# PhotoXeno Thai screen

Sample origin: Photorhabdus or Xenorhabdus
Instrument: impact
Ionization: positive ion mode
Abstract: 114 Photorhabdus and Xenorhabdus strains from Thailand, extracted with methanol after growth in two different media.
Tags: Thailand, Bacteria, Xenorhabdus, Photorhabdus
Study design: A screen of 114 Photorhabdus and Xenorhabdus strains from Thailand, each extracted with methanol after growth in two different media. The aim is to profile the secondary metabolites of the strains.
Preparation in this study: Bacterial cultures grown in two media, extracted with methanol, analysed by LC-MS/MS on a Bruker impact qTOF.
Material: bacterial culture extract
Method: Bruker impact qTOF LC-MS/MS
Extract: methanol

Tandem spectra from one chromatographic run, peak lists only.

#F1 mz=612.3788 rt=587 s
#mz,Height
102.0665,54
117.0900,27
124.0802,49
133.0854,100
144.0762,19
146.0931,32
155.0986,20
166.0898,15
177.1124,51
221.1389,17

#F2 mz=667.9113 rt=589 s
#mz,Height
102.0665,47
117.0906,24
124.0798,55
133.0854,100
144.0762,19
146.0936,31
155.0989,21
166.0905,18
168.1069,20
177.1125,45

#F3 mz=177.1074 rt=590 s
#mz,Height
116.0485,30
117.0668,12
130.0656,24
132.0811,14
133.0821,13
136.0978,12
144.0442,100
145.0468,21
155.0610,12
159.0686,32

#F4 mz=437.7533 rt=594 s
#mz,Height
120.0800,100
169.1336,19
183.1131,13
183.1490,10
190.1225,48
217.1548,9
218.1178,17
231.1705,10
301.1548,64
302.1582,13

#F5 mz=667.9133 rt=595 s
#mz,Height
102.0665,52
117.0903,17
124.0797,54
133.0854,100
146.0934,32
155.0986,27
177.1127,46
199.1257,15
221.1387,15
370.2331,20

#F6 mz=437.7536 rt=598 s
#mz,Height
120.0802,100
169.1336,29
182.0482,76
190.1225,63
197.1285,26
204.1384,75
217.1547,22
232.1335,22
301.1549,47
315.1707,71

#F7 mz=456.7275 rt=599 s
#mz,Height
124.0812,5
133.0842,7
357.6614,11
358.1642,5
384.1956,12
384.6952,5
407.1976,52
407.6980,19
408.1992,9
456.7316,100

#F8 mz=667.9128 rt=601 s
#mz,Height
102.0664,45
117.0903,28
124.0799,55
133.0854,100
146.0935,34
177.1124,56
267.1702,57
285.1815,28
384.2494,56
497.3335,28

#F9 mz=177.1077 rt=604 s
#mz,Height
100.0741,9
101.0028,12
103.0531,12
115.0542,13
119.0852,11
130.0645,50
132.0777,13
144.0433,100
149.0228,11
159.0683,54

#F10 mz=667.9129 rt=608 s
#mz,Height
102.0664,51
117.0905,28
124.0798,54
133.0856,100
146.0932,41
177.1123,49
267.1708,45
285.1813,26
384.2496,63
497.3335,32

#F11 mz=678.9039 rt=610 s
#mz,Height
102.0664,49
117.0903,25
124.0802,60
133.0852,100
146.0933,34
155.0986,26
166.0901,16
168.1073,18
177.1123,54
221.1380,19

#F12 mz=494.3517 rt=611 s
#mz,Height
100.1108,23
102.0658,24
124.0801,25
128.1062,9
133.0854,41
177.1142,19
222.2221,8
240.2305,11
324.1934,9
494.3575,100

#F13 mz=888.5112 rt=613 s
#mz,Height
120.0800,60
183.1495,40
211.1441,36
301.1549,96
420.2277,51
448.2234,56
653.4017,62
671.4114,100
672.4146,38
888.5156,48

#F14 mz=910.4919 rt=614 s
#mz,Height
99.0796,2
102.0664,3
117.0906,3
124.0801,2
133.0858,9
146.0935,2
177.1125,3
797.4176,3
811.4325,2
910.4977,100

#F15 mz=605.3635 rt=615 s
#mz,Height
102.0663,62
117.0902,18
124.0800,58
133.0853,100
144.0767,15
146.0930,28
155.0989,16
177.1122,32
221.1383,12
580.3819,21

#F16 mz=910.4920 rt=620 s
#mz,Height
102.0668,5
117.0902,6
124.0800,7
133.0852,19
144.0767,4
146.0936,4
166.0901,3
177.1119,7
284.2577,6
910.4969,100

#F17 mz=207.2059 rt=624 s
#mz,Height
98.0589,100
114.0901,40
120.0776,23
120.9931,28
144.0475,20
149.1282,21
153.0639,31
154.0729,25
183.1465,22
193.1157,20

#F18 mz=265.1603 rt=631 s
#mz,Height
95.0842,100
96.0878,9
97.1001,8
98.0961,3
109.1001,47
110.1026,3
111.1151,3
123.1160,11
224.2371,44
225.2401,7

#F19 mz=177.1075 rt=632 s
#mz,Height
97.9901,18
118.0592,18
122.9213,15
130.0653,29
135.0872,14
144.0430,100
144.0842,15
145.0854,14
149.1074,14
159.0694,36

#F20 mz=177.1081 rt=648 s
#mz,Height
101.0020,29
101.9480,15
106.0640,21
119.0616,22
127.0550,16
130.0658,66
131.0697,23
144.0444,100
155.0604,19
159.0663,19

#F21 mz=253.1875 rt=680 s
#mz,Height
97.9892,15
98.0585,20
125.0790,14
126.0546,100
128.1097,16
134.0836,15
156.0995,16
166.0547,15
170.0542,20
199.1459,14

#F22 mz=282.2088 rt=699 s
#mz,Height
95.0839,38
109.0996,25
149.0233,25
192.0920,40
205.1009,19
219.0816,22
220.0867,62
226.2522,100
240.2638,73
242.2479,59

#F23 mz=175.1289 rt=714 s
#mz,Height
106.0511,12
107.0867,14
116.0606,14
119.9464,18
122.0565,28
128.0632,28
130.0653,43
132.1026,16
143.0721,14
144.0452,100

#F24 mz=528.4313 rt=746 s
#mz,Height
102.0663,8
133.0849,13
211.1442,9
239.1390,27
254.2839,100
255.2885,19
272.2949,80
273.2990,14
385.3787,37
386.3824,10

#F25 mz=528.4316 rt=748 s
#mz,Height
102.0662,18
124.0805,15
133.0854,16
239.1388,35
254.2839,100
255.2875,25
272.2946,100
273.2972,20
385.3788,44
386.3831,12

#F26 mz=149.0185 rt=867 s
#mz,Height
103.0517,33
118.0640,56
121.0385,62
123.9611,35
124.0761,30
124.1024,20
134.0952,100
135.1028,98
136.1033,36
149.0216,65
